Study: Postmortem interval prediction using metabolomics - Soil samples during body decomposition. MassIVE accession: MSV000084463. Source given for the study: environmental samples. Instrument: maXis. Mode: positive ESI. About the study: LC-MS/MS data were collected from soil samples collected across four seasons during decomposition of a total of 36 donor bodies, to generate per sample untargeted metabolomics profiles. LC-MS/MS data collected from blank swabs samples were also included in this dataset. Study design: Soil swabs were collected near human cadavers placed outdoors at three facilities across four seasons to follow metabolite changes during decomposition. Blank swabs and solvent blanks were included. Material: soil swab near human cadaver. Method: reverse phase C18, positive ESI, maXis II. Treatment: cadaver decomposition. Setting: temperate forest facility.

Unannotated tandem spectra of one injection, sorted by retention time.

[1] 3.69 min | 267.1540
[207.0836, 100]
[187.0781, 82]
[248.1436, 79]
[265.2512, 79]
[221.1817, 75]
[177.0836, 70]
[165.1004, 67]
[205.0813, 67]
[210.1260, 67]
[249.1204, 67]

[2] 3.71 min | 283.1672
[107.0498, 100]
[189.1288, 51]
[107.0237, 14]
[129.0917, 8]
[111.0741, 8]
[121.0550, 8]
[147.0831, 7]
[121.0927, 7]
[223.1423, 7]
[128.0790, 7]

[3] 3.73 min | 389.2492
[389.2477, 100]
[387.2289, 29]
[387.1216, 7]
[337.0989, 6]
[369.1269, 5]
[233.0853, 5]
[217.0765, 5]
[259.0877, 4]
[387.1597, 4]
[179.0068, 4]

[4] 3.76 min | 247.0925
[124.0896, 100]
[245.1021, 75]
[105.0735, 74]
[211.1560, 68]
[229.1040, 52]
[151.9406, 49]

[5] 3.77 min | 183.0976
[183.0986, 100]
[165.0808, 14]
[162.0899, 9]
[145.1474, 9]
[125.0490, 7]
[97.0686, 6]
[141.0894, 6]
[137.0876, 5]
[159.9691, 5]
[105.0716, 5]

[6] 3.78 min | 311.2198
[311.2173, 100]
[293.2199, 69]
[211.1683, 63]
[293.1725, 44]
[293.1430, 38]
[275.2001, 37]
[113.0759, 35]
[276.1883, 32]
[105.0696, 29]
[107.0881, 29]

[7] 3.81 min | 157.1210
[157.1186, 100]
[97.0782, 15]
[121.1054, 10]
[97.0928, 10]
[139.1099, 9]
[115.1074, 5]

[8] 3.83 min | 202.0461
[173.0993, 100]
[165.9839, 28]

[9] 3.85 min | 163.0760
[163.0725, 100]
[105.0317, 52]

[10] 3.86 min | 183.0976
[183.0974, 100]
[159.9735, 20]
[167.1443, 16]
[179.0296, 15]
[125.0924, 13]
[147.1082, 12]
[167.0987, 7]
[113.9608, 6]
[144.9605, 3]

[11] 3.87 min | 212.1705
[149.0583, 100]
[135.1170, 50]
[105.0348, 46]
[175.1469, 43]
[193.1592, 25]
[99.0454, 23]
[150.0630, 15]
[176.1514, 14]
[153.1332, 12]
[133.1026, 11]

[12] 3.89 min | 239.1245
[163.0740, 100]
[239.1241, 82]
[105.0324, 22]
[95.0852, 19]
[230.1061, 14]
[137.0921, 13]
[168.0377, 12]
[164.0753, 12]
[177.0695, 11]
[139.1016, 11]
